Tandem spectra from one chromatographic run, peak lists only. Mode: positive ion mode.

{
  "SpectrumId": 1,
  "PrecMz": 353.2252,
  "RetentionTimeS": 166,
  "peaks": [[70.0704, 25], [84.0861, 30], [86.1015, 16], [110.0761, 45], [122.0732, 21], [130.0902, 27], [136.0805, 22], [162.0586, 21], [165.1063, 80], [175.1210, 17], [223.1587, 18], [248.1788, 42], [249.1617, 16], [290.1901, 25], [294.1836, 19], [336.1953, 100], [337.1964, 21], [353.2219, 40]]
}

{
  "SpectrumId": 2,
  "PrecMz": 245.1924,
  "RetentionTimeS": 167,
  "peaks": [[69.0757, 9], [72.0866, 5], [84.0859, 17], [86.1015, 100], [112.1161, 6], [120.0846, 14], [121.0328, 6], [123.1211, 8], [129.1067, 5], [130.0911, 11], [144.0478, 6], [147.1160, 7], [155.1213, 16], [162.0591, 20], [209.1004, 9], [210.0453, 6], [236.0256, 6], [238.0426, 6]]
}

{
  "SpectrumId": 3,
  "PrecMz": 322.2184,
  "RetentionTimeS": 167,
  "peaks": [[84.0866, 7], [110.0746, 8], [120.0847, 7], [129.1074, 6], [130.0899, 6], [136.0806, 6], [151.1272, 51], [162.0591, 8], [188.0761, 6], [234.1992, 10], [235.1842, 24], [276.2101, 12], [278.2255, 50], [279.2299, 8], [280.1696, 9], [280.2058, 23], [281.2108, 7], [322.2159, 100]]
}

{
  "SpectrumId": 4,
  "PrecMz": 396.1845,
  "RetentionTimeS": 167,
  "peaks": [[84.0496, 40], [84.0867, 18], [86.1012, 31], [102.0593, 28], [110.0750, 27], [120.0842, 72], [136.0795, 31], [140.0744, 55], [156.0837, 22], [159.0793, 28], [162.0597, 20], [166.0918, 52], [168.0670, 26], [185.0964, 25], [187.1119, 25], [203.1056, 100], [231.1138, 34], [277.1200, 28]]
}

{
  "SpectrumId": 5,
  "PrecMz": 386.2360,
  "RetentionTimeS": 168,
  "peaks": [[70.0702, 8], [86.1008, 14], [95.0650, 10], [110.0759, 79], [120.0859, 6], [129.1051, 6], [130.0894, 9], [136.0788, 9], [147.1169, 6], [156.0808, 44], [173.1326, 6], [229.1582, 7], [338.2102, 10], [340.2253, 51], [341.2249, 10], [342.2392, 7], [384.2150, 14], [386.2310, 100]]
}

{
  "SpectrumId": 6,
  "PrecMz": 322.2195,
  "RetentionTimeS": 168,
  "peaks": [[84.0859, 7], [86.1019, 7], [110.0746, 9], [120.0846, 10], [146.0637, 6], [147.1170, 7], [151.1270, 50], [188.0732, 6], [206.1225, 7], [235.1834, 23], [236.1874, 6], [276.2087, 13], [278.2263, 56], [279.2293, 8], [280.1704, 8], [280.2052, 24], [305.1907, 6], [322.2157, 100]]
}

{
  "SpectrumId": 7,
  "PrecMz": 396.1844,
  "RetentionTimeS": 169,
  "peaks": [[86.1011, 36], [101.0763, 16], [102.0590, 28], [110.0759, 28], [120.0843, 66], [136.0787, 25], [140.0750, 50], [156.0799, 16], [158.0870, 24], [159.0806, 24], [166.0907, 44], [168.0718, 21], [185.0978, 22], [187.1119, 23], [203.1067, 100], [206.1240, 16], [231.1052, 20], [277.1220, 20]]
}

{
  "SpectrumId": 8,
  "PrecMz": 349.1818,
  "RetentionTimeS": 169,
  "peaks": [[72.0855, 14], [84.0855, 22], [86.1016, 21], [110.0758, 29], [120.0850, 100], [121.0882, 13], [130.0900, 22], [131.0877, 12], [134.0646, 15], [136.0806, 27], [147.1168, 18], [156.0804, 35], [162.0576, 13], [166.0904, 26], [187.1481, 11], [204.1426, 12], [216.0911, 40], [218.1520, 12]]
}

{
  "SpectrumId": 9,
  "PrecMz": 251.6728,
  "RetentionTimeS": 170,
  "peaks": [[70.0693, 10], [84.0492, 29], [84.0856, 67], [86.1013, 100], [102.0601, 11], [110.0759, 24], [120.0853, 13], [129.1073, 13], [130.0697, 8], [130.0910, 49], [132.0847, 9], [146.0629, 10], [147.1160, 18], [170.1214, 13], [175.1240, 19], [197.1340, 9], [215.1443, 10], [249.1644, 10]]
}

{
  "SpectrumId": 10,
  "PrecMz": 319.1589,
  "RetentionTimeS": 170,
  "peaks": [[84.0865, 5], [86.1016, 6], [110.0755, 5], [120.0846, 11], [132.0487, 5], [151.1276, 30], [231.0790, 22], [233.1427, 9], [234.2000, 5], [235.1845, 15], [259.1220, 34], [276.2107, 6], [277.1328, 100], [278.1353, 8], [278.2242, 31], [280.2041, 15], [284.1179, 18], [302.1274, 33]]
}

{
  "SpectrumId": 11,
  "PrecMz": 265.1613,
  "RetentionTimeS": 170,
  "peaks": [[70.0696, 6], [72.0867, 10], [84.0860, 4], [86.1008, 4], [103.0579, 11], [110.0751, 7], [116.0746, 26], [117.0377, 9], [120.0851, 100], [121.0876, 7], [136.0800, 4], [145.0322, 44], [149.0636, 9], [177.0583, 53], [178.0632, 6], [203.0473, 4], [221.0591, 6], [247.0733, 5]]
}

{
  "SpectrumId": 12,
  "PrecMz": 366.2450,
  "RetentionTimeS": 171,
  "peaks": [[84.0854, 10], [86.1012, 6], [100.0802, 53], [110.0767, 11], [116.0739, 7], [120.0844, 18], [130.0900, 7], [136.0801, 13], [137.0638, 74], [138.0662, 7], [171.1537, 10], [179.0731, 15], [236.1313, 100], [237.1343, 12], [250.1482, 15], [348.2292, 8], [349.2195, 7], [366.2419, 74]]
}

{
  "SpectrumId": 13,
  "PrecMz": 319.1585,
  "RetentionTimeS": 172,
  "peaks": [[132.0482, 6], [140.0856, 5], [150.0591, 7], [151.0657, 4], [151.1269, 8], [187.0904, 5], [230.0951, 4], [231.0795, 27], [233.1428, 7], [235.1830, 4], [259.1219, 35], [260.1219, 5], [277.1327, 100], [278.1360, 12], [278.2256, 7], [284.1174, 15], [302.1276, 35], [303.1308, 5]]
}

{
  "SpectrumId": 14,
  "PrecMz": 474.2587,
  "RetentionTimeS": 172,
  "peaks": [[70.0707, 34], [86.1014, 52], [136.0793, 100], [162.0589, 29], [166.0576, 42], [177.1070, 36], [185.1690, 32], [187.1131, 30], [195.0815, 46], [206.1207, 27], [221.0962, 50], [229.1229, 26], [229.1570, 45], [257.1166, 35], [265.1202, 36], [289.1425, 63], [317.1376, 29], [342.1670, 29]]
}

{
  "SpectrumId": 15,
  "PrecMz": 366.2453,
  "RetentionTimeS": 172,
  "peaks": [[70.0707, 4], [86.1022, 7], [100.0796, 11], [110.0755, 4], [114.0941, 3], [120.0833, 7], [129.1064, 5], [136.0789, 3], [137.0645, 50], [138.0665, 5], [147.1179, 4], [171.1539, 4], [179.0728, 10], [188.1811, 4], [236.1319, 100], [237.1354, 11], [349.2192, 4], [366.2408, 31]]
}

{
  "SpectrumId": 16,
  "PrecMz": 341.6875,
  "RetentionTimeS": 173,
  "peaks": [[84.0849, 6], [86.1008, 25], [110.0755, 100], [111.0775, 8], [120.0840, 6], [129.1075, 5], [159.0802, 6], [162.0588, 37], [167.0765, 5], [178.0551, 13], [207.0927, 6], [221.1061, 8], [249.1009, 7], [252.1125, 9], [253.0936, 6], [267.1142, 7], [306.1240, 10], [324.1319, 14]]
}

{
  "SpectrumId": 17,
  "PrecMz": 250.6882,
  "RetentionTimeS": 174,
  "peaks": [[70.0711, 17], [72.0864, 8], [84.0477, 9], [84.0867, 17], [86.1015, 44], [103.0582, 10], [110.0765, 36], [116.0744, 14], [120.0855, 39], [130.0701, 9], [130.0936, 12], [156.1186, 6], [158.0966, 13], [166.1017, 26], [175.1232, 44], [203.1596, 8], [239.1169, 7], [249.1624, 100]]
}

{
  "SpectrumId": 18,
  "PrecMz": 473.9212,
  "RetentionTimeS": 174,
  "peaks": [[70.0712, 49], [86.1010, 44], [110.0766, 24], [130.0926, 20], [136.0789, 63], [147.1175, 19], [155.1219, 26], [166.0551, 22], [175.1237, 18], [185.1701, 26], [200.1414, 20], [201.1265, 46], [215.1443, 19], [221.0961, 21], [229.1238, 23], [229.1574, 100], [265.1189, 19], [289.1394, 21]]
}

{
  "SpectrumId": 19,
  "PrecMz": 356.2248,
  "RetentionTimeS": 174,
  "peaks": [[84.0494, 24], [84.0865, 23], [86.1011, 35], [110.0750, 100], [120.0847, 22], [127.0904, 24], [129.1055, 29], [136.0799, 24], [138.0959, 18], [156.0813, 42], [175.1235, 22], [182.1317, 22], [183.1158, 25], [187.1098, 20], [197.1296, 17], [310.2122, 38], [354.2074, 17], [356.2195, 75]]
}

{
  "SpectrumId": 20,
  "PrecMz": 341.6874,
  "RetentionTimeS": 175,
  "peaks": [[86.1011, 32], [110.0754, 100], [116.0747, 11], [120.0836, 15], [129.1055, 10], [136.0801, 17], [147.1148, 10], [156.0801, 9], [159.0806, 10], [162.0585, 37], [175.1240, 11], [178.0530, 16], [201.1259, 11], [207.0895, 11], [212.0968, 9], [252.1145, 9], [267.1075, 10], [324.1330, 15]]
}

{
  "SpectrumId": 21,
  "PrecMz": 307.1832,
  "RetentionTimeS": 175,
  "peaks": [[70.0707, 87], [84.0862, 18], [86.1021, 18], [110.0749, 31], [112.0909, 100], [120.0841, 16], [128.0739, 26], [130.0683, 18], [130.0898, 18], [137.0638, 39], [146.0310, 19], [147.1178, 14], [156.0836, 22], [170.0990, 46], [175.1240, 14], [203.0368, 22], [221.0467, 13], [221.1674, 13]]
}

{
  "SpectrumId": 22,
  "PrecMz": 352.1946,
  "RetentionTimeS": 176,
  "peaks": [[70.0704, 17], [84.0861, 22], [86.1014, 100], [110.0741, 18], [120.0846, 22], [127.0891, 17], [129.1062, 40], [130.0893, 21], [136.0797, 65], [147.1165, 28], [155.0832, 21], [159.0950, 20], [165.0590, 24], [175.1200, 18], [182.0842, 49], [193.1009, 19], [239.1061, 23], [248.1418, 39]]
}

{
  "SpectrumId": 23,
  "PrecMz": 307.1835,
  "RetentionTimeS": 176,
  "peaks": [[70.0704, 100], [71.0751, 5], [82.0693, 5], [84.0856, 11], [86.1008, 10], [110.0745, 11], [112.0911, 80], [128.0748, 17], [130.0696, 7], [130.0901, 5], [136.0800, 7], [137.0634, 39], [156.0851, 8], [159.0949, 6], [170.1002, 23], [175.1221, 7], [203.0377, 11], [221.0475, 9]]
}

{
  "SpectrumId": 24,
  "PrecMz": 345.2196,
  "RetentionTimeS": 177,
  "peaks": [[72.0860, 39], [86.1009, 88], [110.0758, 33], [116.0749, 37], [120.0864, 28], [127.0911, 59], [129.1066, 31], [130.0903, 25], [132.0484, 48], [141.1059, 88], [147.1171, 25], [152.0749, 39], [159.0961, 25], [169.1005, 47], [186.1272, 100], [201.1262, 47], [244.1110, 41], [330.1222, 79]]
}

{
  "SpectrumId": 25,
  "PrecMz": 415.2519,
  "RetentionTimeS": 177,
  "peaks": [[70.0713, 29], [86.1019, 43], [110.0753, 23], [129.1068, 24], [141.0703, 34], [143.1213, 28], [147.1162, 24], [152.0387, 36], [155.0847, 23], [159.0825, 21], [169.0645, 55], [183.1160, 30], [185.0975, 20], [186.0903, 100], [197.1319, 22], [201.1258, 22], [215.1434, 32], [247.1145, 29]]
}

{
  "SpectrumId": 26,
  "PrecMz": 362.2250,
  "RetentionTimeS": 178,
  "peaks": [[85.0331, 38], [86.1007, 6], [95.0904, 44], [109.1058, 16], [127.0801, 7], [137.0998, 51], [139.0795, 21], [144.1058, 17], [147.0848, 6], [155.1109, 22], [165.0949, 68], [183.1062, 19], [201.1184, 11], [229.1114, 10], [239.1313, 68], [240.1349, 6], [285.1375, 6], [362.2201, 100]]
}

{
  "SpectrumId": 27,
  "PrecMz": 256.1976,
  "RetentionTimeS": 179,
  "peaks": [[84.0855, 6], [94.0705, 5], [96.0851, 6], [107.0900, 4], [108.0862, 5], [110.0751, 4], [112.1161, 4], [120.0855, 9], [122.1008, 5], [180.1420, 3], [199.0795, 4], [218.1567, 4], [220.1734, 63], [221.1767, 8], [225.0568, 10], [238.1833, 100], [239.1864, 9]]
}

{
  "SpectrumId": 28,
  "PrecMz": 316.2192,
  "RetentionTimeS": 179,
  "peaks": [[70.0711, 9], [72.0871, 10], [81.0753, 11], [84.0859, 22], [86.1011, 27], [102.0958, 100], [110.0750, 26], [115.0439, 12], [116.0735, 10], [123.1205, 26], [128.1107, 13], [129.1066, 15], [130.0901, 15], [136.0799, 14], [139.0800, 8], [147.1160, 11], [159.1163, 16], [316.2152, 16]]
}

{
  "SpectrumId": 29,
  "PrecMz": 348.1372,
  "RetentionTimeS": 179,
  "peaks": [[70.0711, 7], [84.0858, 7], [86.1014, 18], [105.0621, 10], [107.0538, 7], [110.0765, 10], [120.0849, 9], [129.1058, 10], [132.0489, 57], [147.1164, 9], [155.0861, 11], [206.1212, 29], [216.1150, 10], [244.1118, 47], [248.1401, 11], [330.1227, 97], [331.1237, 12], [348.1330, 100]]
}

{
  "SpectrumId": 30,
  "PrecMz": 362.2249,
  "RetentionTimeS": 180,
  "peaks": [[85.0332, 54], [95.0903, 61], [109.1055, 27], [127.0793, 6], [137.1002, 65], [139.0788, 26], [144.1059, 20], [147.0845, 8], [155.1109, 23], [165.0949, 77], [166.0977, 8], [183.1056, 19], [197.0848, 7], [201.1162, 9], [229.1108, 9], [239.1315, 73], [240.1352, 8], [362.2201, 100]]
}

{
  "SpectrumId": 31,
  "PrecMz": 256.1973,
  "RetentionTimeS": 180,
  "peaks": [[84.0855, 13], [86.1030, 4], [108.0854, 4], [110.0751, 14], [112.1164, 4], [120.0842, 16], [124.1160, 6], [129.1441, 6], [130.0903, 9], [175.1232, 4], [180.1402, 4], [199.0781, 6], [220.1723, 49], [221.1748, 5], [225.0581, 17], [238.1834, 76], [239.1839, 8], [256.1944, 100]]
}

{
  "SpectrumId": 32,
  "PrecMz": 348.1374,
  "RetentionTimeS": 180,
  "peaks": [[70.0707, 36], [72.0863, 27], [84.0862, 21], [86.1017, 48], [110.0759, 21], [114.0959, 18], [127.0900, 24], [129.1060, 22], [132.0477, 32], [136.0794, 24], [141.1063, 21], [142.0900, 39], [169.1002, 21], [187.1107, 100], [201.1282, 20], [244.1103, 26], [330.1237, 57], [348.1342, 47]]
}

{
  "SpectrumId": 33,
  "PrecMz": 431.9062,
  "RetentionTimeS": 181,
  "peaks": [[86.1012, 86], [110.0746, 25], [131.0852, 26], [134.0640, 47], [136.0796, 35], [162.0584, 29], [177.1050, 35], [179.0851, 27], [180.0691, 32], [195.0806, 56], [221.0951, 64], [239.1063, 28], [257.1168, 31], [267.0993, 33], [289.1422, 100], [317.1358, 28], [342.1700, 51], [374.1960, 31]]
}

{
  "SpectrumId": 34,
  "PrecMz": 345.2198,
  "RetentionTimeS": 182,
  "peaks": [[72.0860, 26], [84.0839, 11], [86.1014, 36], [110.0763, 12], [127.0901, 21], [130.0909, 11], [132.1055, 12], [141.1066, 36], [142.0905, 30], [147.1184, 14], [155.1208, 15], [166.0889, 30], [169.1004, 25], [187.1116, 100], [201.1268, 48], [212.0948, 41], [229.1208, 25], [246.1491, 18]]
}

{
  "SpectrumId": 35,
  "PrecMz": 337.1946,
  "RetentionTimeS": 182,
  "peaks": [[70.0710, 100], [86.1013, 21], [110.0753, 23], [112.0911, 84], [120.0851, 43], [129.1048, 15], [137.0622, 14], [162.0612, 16], [162.1063, 30], [167.0739, 37], [175.1239, 16], [188.0851, 46], [274.1908, 17], [289.2060, 55], [296.1638, 28], [322.1424, 85], [335.2104, 15], [337.1909, 34]]
}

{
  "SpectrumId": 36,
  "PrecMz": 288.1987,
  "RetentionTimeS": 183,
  "peaks": [[72.0866, 80], [84.0861, 14], [86.1011, 58], [110.0746, 26], [120.0850, 21], [129.1057, 33], [130.0682, 12], [130.0925, 9], [132.1059, 100], [136.0786, 12], [143.1215, 61], [156.0816, 8], [157.1019, 13], [159.0950, 11], [170.0988, 10], [189.1264, 41], [215.1023, 11], [244.1090, 9]]
}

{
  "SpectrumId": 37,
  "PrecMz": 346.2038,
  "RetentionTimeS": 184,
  "peaks": [[72.0855, 43], [84.0857, 22], [86.1012, 55], [120.0838, 27], [130.0677, 19], [130.0903, 26], [132.1065, 51], [141.1054, 20], [142.0895, 22], [155.1217, 35], [169.1019, 21], [187.1118, 61], [201.1265, 100], [204.1780, 23], [212.0951, 26], [247.1310, 44], [267.2090, 24], [328.1666, 19]]
}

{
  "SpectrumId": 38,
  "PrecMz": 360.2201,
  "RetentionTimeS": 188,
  "peaks": [[70.0700, 9], [72.0864, 53], [84.0499, 29], [86.1012, 44], [102.0594, 48], [110.0758, 10], [116.0739, 8], [120.0852, 12], [130.0899, 9], [132.1062, 76], [183.1177, 10], [197.1322, 81], [198.1346, 8], [201.1272, 77], [225.1236, 7], [229.1211, 27], [243.1379, 100], [244.1381, 10]]
}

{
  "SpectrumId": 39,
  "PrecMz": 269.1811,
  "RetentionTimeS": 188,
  "peaks": [[93.0745, 48], [95.0899, 41], [105.0737, 51], [107.0900, 69], [109.1052, 41], [119.0896, 39], [120.0855, 97], [121.1049, 35], [133.1052, 100], [135.0839, 45], [145.1051, 42], [147.1203, 54], [149.1003, 35], [149.1361, 29], [173.1367, 45], [175.1183, 45], [179.1101, 59], [191.1457, 32]]
}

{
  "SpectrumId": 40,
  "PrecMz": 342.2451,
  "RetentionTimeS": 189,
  "peaks": [[70.0704, 20], [84.0867, 18], [86.1015, 100], [110.0753, 31], [116.0751, 44], [120.0843, 22], [130.0940, 9], [131.0891, 7], [136.0802, 29], [141.1075, 9], [146.0634, 7], [156.0792, 8], [175.1221, 10], [199.1835, 28], [201.1268, 9], [296.1989, 6], [300.2100, 7], [340.2024, 8]]
}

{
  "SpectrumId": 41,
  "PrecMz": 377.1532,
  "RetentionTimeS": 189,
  "peaks": [[172.0903, 17], [198.0690, 4], [200.0837, 5], [216.0796, 11], [243.0906, 100], [244.0939, 13], [359.1380, 5], [377.1476, 36]]
}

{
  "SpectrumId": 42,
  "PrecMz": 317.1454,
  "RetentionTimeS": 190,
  "peaks": [[70.0714, 13], [84.0855, 19], [86.1005, 17], [110.0755, 24], [120.0844, 32], [123.0487, 81], [129.1062, 16], [130.0904, 25], [136.0796, 14], [137.0626, 17], [147.1144, 15], [149.0638, 43], [151.0803, 15], [156.0787, 13], [163.0791, 28], [175.0788, 100], [175.1229, 11], [299.1297, 13]]
}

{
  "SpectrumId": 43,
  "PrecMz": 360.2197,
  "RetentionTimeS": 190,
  "peaks": [[70.0707, 23], [72.0865, 20], [84.0497, 16], [86.1014, 42], [102.0595, 16], [110.0762, 24], [120.0849, 100], [129.1054, 16], [130.0909, 20], [132.1045, 25], [136.0786, 22], [147.1165, 14], [175.1209, 29], [197.1313, 24], [201.1268, 17], [216.1272, 24], [243.1375, 25], [263.1425, 14]]
}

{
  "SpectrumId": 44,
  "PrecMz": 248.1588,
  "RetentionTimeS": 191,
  "peaks": [[84.0856, 13], [91.0591, 10], [107.0537, 18], [112.1167, 23], [113.0750, 11], [119.0530, 7], [120.0613, 8], [129.1427, 5], [131.0535, 9], [155.1218, 54], [156.1258, 5], [179.0889, 7], [182.0759, 6], [197.0998, 5], [210.0707, 14], [211.0778, 6], [225.0943, 100], [226.0973, 14]]
}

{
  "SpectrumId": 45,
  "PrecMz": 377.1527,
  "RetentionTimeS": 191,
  "peaks": [[70.0712, 5], [72.0874, 6], [84.0855, 6], [86.1016, 9], [110.0751, 13], [120.0858, 23], [129.1064, 11], [136.0768, 5], [166.0905, 12], [172.0898, 14], [187.1127, 6], [200.0814, 7], [216.0813, 11], [235.1083, 5], [243.0901, 100], [244.0932, 9], [244.1335, 6], [377.1478, 30]]
}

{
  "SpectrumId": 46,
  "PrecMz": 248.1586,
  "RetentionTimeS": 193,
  "peaks": [[84.0858, 13], [91.0590, 10], [103.0588, 6], [104.0660, 6], [107.0535, 13], [112.1165, 22], [113.0754, 11], [119.0534, 7], [120.0608, 9], [131.0534, 11], [155.1221, 58], [179.0888, 6], [182.0762, 7], [197.0993, 5], [207.0841, 6], [210.0712, 15], [225.0947, 100], [226.0980, 15]]
}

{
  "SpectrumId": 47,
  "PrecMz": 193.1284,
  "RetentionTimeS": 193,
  "peaks": [[91.0592, 24], [105.0502, 4], [105.0744, 32], [118.0708, 6], [128.0540, 51], [129.0551, 6], [131.0910, 6], [132.0485, 18], [133.0522, 4], [133.1055, 40], [146.0639, 100], [147.0666, 18]]
}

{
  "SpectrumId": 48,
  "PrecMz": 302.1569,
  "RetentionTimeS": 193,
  "peaks": [[70.0700, 5], [84.0866, 5], [86.1024, 6], [103.0594, 5], [114.0589, 6], [116.0749, 12], [120.0851, 31], [121.0881, 12], [130.0700, 8], [132.0849, 36], [142.0694, 5], [143.1228, 4], [144.0853, 8], [159.0959, 100], [160.1002, 6], [170.0638, 12], [175.1228, 4], [231.1200, 7]]
}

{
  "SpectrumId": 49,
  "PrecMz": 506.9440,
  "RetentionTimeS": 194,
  "peaks": [[86.1008, 32], [134.0633, 35], [136.0796, 30], [151.0901, 31], [167.0848, 24], [177.1060, 48], [180.0702, 31], [195.0794, 57], [221.0954, 57], [239.1057, 23], [245.1525, 29], [257.1168, 39], [267.0999, 41], [289.1420, 100], [317.1378, 36], [342.1679, 56], [374.1944, 51], [392.2048, 24]]
}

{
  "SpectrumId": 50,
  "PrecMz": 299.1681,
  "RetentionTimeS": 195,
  "peaks": [[84.0483, 4], [86.1012, 5], [103.0589, 11], [110.0758, 5], [116.0747, 6], [120.0849, 100], [121.0878, 7], [158.0961, 7], [159.0957, 12], [175.1225, 8], [186.0954, 6], [231.1157, 8]]
}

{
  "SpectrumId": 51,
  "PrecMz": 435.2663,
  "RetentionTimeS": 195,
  "peaks": [[70.0705, 35], [84.0853, 24], [86.1015, 100], [88.0442, 26], [120.0851, 44], [129.1050, 40], [141.1057, 23], [147.1155, 29], [173.1343, 50], [185.1678, 69], [199.1109, 93], [204.1385, 64], [206.1203, 29], [215.1421, 49], [227.1068, 72], [301.1520, 26], [318.1798, 41], [329.1854, 34]]
}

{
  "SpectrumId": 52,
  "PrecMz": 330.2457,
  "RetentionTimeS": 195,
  "peaks": [[72.0861, 81], [73.0900, 6], [84.0851, 5], [86.1012, 19], [110.0751, 11], [120.0851, 9], [129.1072, 4], [130.0894, 3], [132.1073, 7], [136.0790, 6], [147.1172, 4], [171.1526, 100], [172.1557, 12], [173.1336, 7], [185.1677, 4], [199.1481, 9], [231.1734, 23], [268.1003, 8]]
}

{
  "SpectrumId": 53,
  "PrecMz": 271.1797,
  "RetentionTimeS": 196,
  "peaks": [[84.0855, 17], [107.0534, 100], [108.0566, 7], [112.1165, 44], [113.0759, 12], [121.0681, 7], [129.1429, 8], [133.0685, 5], [134.0761, 5], [135.0481, 16], [148.0559, 8], [150.0715, 51], [151.0781, 6], [155.1217, 50], [163.0795, 22], [165.0949, 21], [191.0741, 46], [206.1212, 12]]
}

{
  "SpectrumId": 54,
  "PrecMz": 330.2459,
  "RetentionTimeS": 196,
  "peaks": [[72.0863, 100], [73.0900, 5], [84.0844, 6], [86.1008, 25], [110.0739, 12], [120.0854, 7], [129.1062, 9], [130.0915, 8], [132.1054, 10], [136.0788, 8], [159.0945, 9], [171.1528, 87], [172.1551, 6], [173.1345, 9], [199.1477, 8], [225.0962, 12], [231.1748, 16], [268.0974, 9]]
}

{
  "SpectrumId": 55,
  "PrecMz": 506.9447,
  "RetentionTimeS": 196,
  "peaks": [[70.0709, 29], [86.1011, 60], [120.0845, 44], [136.0801, 86], [159.0824, 25], [177.1057, 26], [187.1120, 28], [195.0808, 45], [200.1435, 39], [201.1274, 30], [221.0956, 52], [244.1322, 29], [257.1173, 28], [267.1011, 36], [279.1378, 100], [289.1424, 89], [342.1695, 57], [374.1947, 41]]
}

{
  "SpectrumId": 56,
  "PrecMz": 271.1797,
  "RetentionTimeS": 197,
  "peaks": [[84.0861, 18], [105.0745, 6], [107.0534, 100], [108.0568, 7], [112.1163, 41], [113.0756, 9], [121.0692, 11], [129.1423, 7], [134.0775, 5], [135.0480, 15], [148.0548, 8], [150.0718, 50], [151.0784, 7], [155.1224, 55], [163.0791, 23], [165.0954, 19], [191.0740, 34], [206.1214, 11]]
}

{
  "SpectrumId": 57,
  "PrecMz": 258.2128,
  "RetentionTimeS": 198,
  "peaks": [[70.0712, 3], [81.0752, 5], [95.0904, 4], [222.1891, 38], [223.1917, 5], [240.1993, 100], [241.2021, 13], [258.2098, 39]]
}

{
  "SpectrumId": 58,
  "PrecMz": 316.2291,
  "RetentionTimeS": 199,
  "peaks": [[85.0333, 3], [86.1011, 100], [87.1052, 5], [109.1052, 14], [110.0751, 7], [120.0855, 5], [132.1053, 5], [157.1379, 75], [158.1400, 8], [170.0648, 5], [175.1239, 4], [185.1332, 7], [245.1914, 4]]
}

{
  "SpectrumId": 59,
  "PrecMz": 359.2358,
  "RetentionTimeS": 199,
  "peaks": [[70.0704, 13], [84.0851, 15], [86.1012, 100], [110.0753, 23], [120.0836, 29], [132.1080, 11], [141.1073, 32], [155.1232, 20], [159.0935, 12], [166.0900, 33], [169.1378, 16], [183.1168, 22], [187.1109, 27], [200.1423, 30], [201.1277, 20], [212.0950, 31], [229.1208, 33], [246.1469, 20]]
}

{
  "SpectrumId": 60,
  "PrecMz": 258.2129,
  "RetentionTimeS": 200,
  "peaks": [[84.0856, 4], [86.1036, 3], [93.0738, 3], [95.0891, 4], [107.0535, 4], [109.1033, 4], [110.0746, 8], [111.0877, 4], [112.1170, 4], [120.0858, 7], [132.0873, 4], [159.0967, 5], [222.1896, 33], [223.1909, 5], [240.1990, 100], [241.2019, 7], [258.2095, 43]]
}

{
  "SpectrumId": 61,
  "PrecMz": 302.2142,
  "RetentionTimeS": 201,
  "peaks": [[75.0608, 3], [84.0861, 5], [86.1012, 100], [87.1050, 6], [102.0967, 4], [107.0528, 14], [110.0747, 5], [120.0847, 14], [129.1063, 5], [132.1057, 18], [143.1217, 79], [171.1161, 6], [189.1253, 11], [202.1116, 6], [206.1190, 4], [216.1234, 3], [218.1573, 13], [219.1599, 3]]
}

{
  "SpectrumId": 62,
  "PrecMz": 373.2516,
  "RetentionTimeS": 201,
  "peaks": [[83.0653, 13], [84.0489, 23], [86.1010, 100], [101.0751, 15], [120.0854, 18], [129.0694, 14], [131.1218, 34], [132.1066, 35], [141.0708, 13], [196.1482, 54], [197.1317, 79], [208.1013, 15], [214.1579, 26], [224.1445, 14], [225.1271, 14], [242.1532, 73], [243.1393, 36], [315.1758, 13]]
}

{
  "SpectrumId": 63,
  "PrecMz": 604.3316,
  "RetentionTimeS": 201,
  "peaks": [[150.0949, 34], [180.1056, 34], [206.1210, 83], [230.0796, 21], [275.1775, 39], [277.1935, 16], [366.2178, 17], [384.2301, 23], [425.2438, 19], [442.2721, 17], [520.2818, 100], [521.2860, 32], [532.2822, 23], [550.2924, 80], [551.2958, 29], [568.3011, 22], [586.3136, 29], [604.3243, 79]]
}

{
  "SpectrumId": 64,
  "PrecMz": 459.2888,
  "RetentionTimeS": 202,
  "peaks": [[70.0704, 24], [72.0853, 25], [86.1011, 78], [102.0595, 24], [120.0847, 44], [136.0794, 58], [183.1177, 24], [197.1317, 32], [200.1420, 21], [201.1267, 100], [206.1202, 20], [207.1177, 25], [215.1421, 48], [216.1001, 24], [228.1375, 19], [229.1224, 89], [229.1576, 60], [231.1746, 31]]
}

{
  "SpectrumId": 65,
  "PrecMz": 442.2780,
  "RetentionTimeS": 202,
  "peaks": [[72.0862, 5], [107.0534, 12], [149.0636, 5], [205.1369, 18], [206.1210, 100], [207.1241, 14], [220.1365, 8], [223.1474, 5], [276.2101, 13], [277.1946, 17], [278.1974, 3], [294.2205, 12], [425.2459, 9], [442.2720, 31]]
}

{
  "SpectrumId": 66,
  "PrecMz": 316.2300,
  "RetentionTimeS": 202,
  "peaks": [[70.0698, 4], [84.0854, 4], [86.1011, 100], [87.1049, 5], [107.0538, 4], [110.0749, 8], [120.0843, 8], [132.1061, 36], [133.1040, 3], [136.0812, 3], [157.1051, 4], [157.1376, 40], [158.1441, 4], [175.1229, 3], [185.1316, 4], [188.0744, 7], [203.1432, 17]]
}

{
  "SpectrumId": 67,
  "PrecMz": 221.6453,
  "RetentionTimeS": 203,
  "peaks": [[105.0489, 4], [107.0533, 100], [108.0567, 6], [121.0681, 4], [149.0640, 3], [162.0588, 12], [206.1210, 27]]
}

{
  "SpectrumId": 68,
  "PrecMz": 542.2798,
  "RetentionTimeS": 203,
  "peaks": [[86.1012, 41], [169.1368, 24], [184.0645, 24], [187.1477, 52], [200.0957, 44], [218.1058, 64], [236.1166, 34], [251.1427, 36], [265.1576, 100], [269.1533, 31], [279.1368, 41], [279.1735, 81], [293.1531, 40], [295.1684, 91], [313.1795, 79], [331.1888, 38], [458.2318, 46], [488.2413, 25]]
}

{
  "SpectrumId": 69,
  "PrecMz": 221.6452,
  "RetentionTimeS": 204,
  "peaks": [[72.0860, 4], [105.0485, 3], [107.0534, 100], [108.0569, 7], [116.0534, 6], [121.0692, 5], [134.0643, 7], [144.0482, 12], [148.0430, 4], [162.0589, 62], [163.0612, 6], [206.1214, 24]]
}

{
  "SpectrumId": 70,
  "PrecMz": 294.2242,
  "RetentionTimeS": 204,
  "peaks": [[72.0853, 13], [84.0861, 7], [95.0900, 5], [100.0794, 5], [107.0538, 43], [108.0580, 5], [110.0753, 12], [120.0891, 10], [137.0656, 5], [139.0535, 5], [149.0656, 12], [163.0927, 7], [181.1011, 16], [206.1201, 100], [207.1237, 17], [217.0526, 5], [277.1928, 9], [279.0693, 5]]
}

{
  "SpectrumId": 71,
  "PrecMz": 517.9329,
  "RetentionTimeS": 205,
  "peaks": [[86.1016, 20], [130.0690, 43], [134.0642, 22], [136.0795, 19], [159.0955, 100], [177.1054, 28], [180.0686, 25], [195.0805, 39], [204.1053, 18], [221.0952, 54], [257.1159, 35], [267.1002, 28], [289.1423, 92], [299.1287, 18], [317.1367, 27], [342.1682, 48], [374.1940, 49], [392.2044, 38]]
}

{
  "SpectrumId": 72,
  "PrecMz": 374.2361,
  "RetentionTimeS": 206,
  "peaks": [[70.0712, 9], [84.0496, 11], [86.1012, 100], [87.1054, 7], [102.0597, 12], [110.0760, 8], [116.0749, 29], [120.0852, 51], [130.0694, 6], [132.1050, 28], [136.0805, 15], [143.1223, 9], [147.1170, 8], [197.1320, 39], [215.1432, 30], [233.1680, 12], [243.1368, 53], [263.1426, 8]]
}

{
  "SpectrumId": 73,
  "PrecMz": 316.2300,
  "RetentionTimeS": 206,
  "peaks": [[86.1011, 100], [110.0740, 11], [120.0857, 25], [130.0700, 12], [132.1049, 13], [137.0634, 15], [144.0840, 17], [146.0636, 23], [151.0791, 20], [157.1378, 67], [159.0948, 38], [167.0737, 15], [179.0753, 43], [188.0732, 21], [209.0835, 16], [225.0795, 45], [226.0836, 11], [245.1373, 15]]
}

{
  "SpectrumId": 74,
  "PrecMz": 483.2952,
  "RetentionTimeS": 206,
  "peaks": [[70.0710, 41], [86.1006, 85], [110.0757, 43], [116.0745, 30], [120.0850, 37], [136.0796, 53], [147.1168, 32], [185.0952, 74], [187.1476, 100], [197.1330, 37], [211.1472, 40], [213.0902, 38], [223.1581, 31], [229.1568, 28], [246.1846, 29], [294.1850, 49], [296.1282, 41], [481.2640, 66]]
}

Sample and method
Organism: Mus musculus
Mass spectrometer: impact
Infection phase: post
Material: feces
Extract: 50% methanol
Latitude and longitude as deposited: 32.84 N, 117.26 W
Treatment: uninfected control
Time: day 10 post-infection
Method: LC-MS C18 positive ESI, maXis Impact
Health: healthy
Keywords: Chagas, fecal, Trypanosoma cruzi
MassIVE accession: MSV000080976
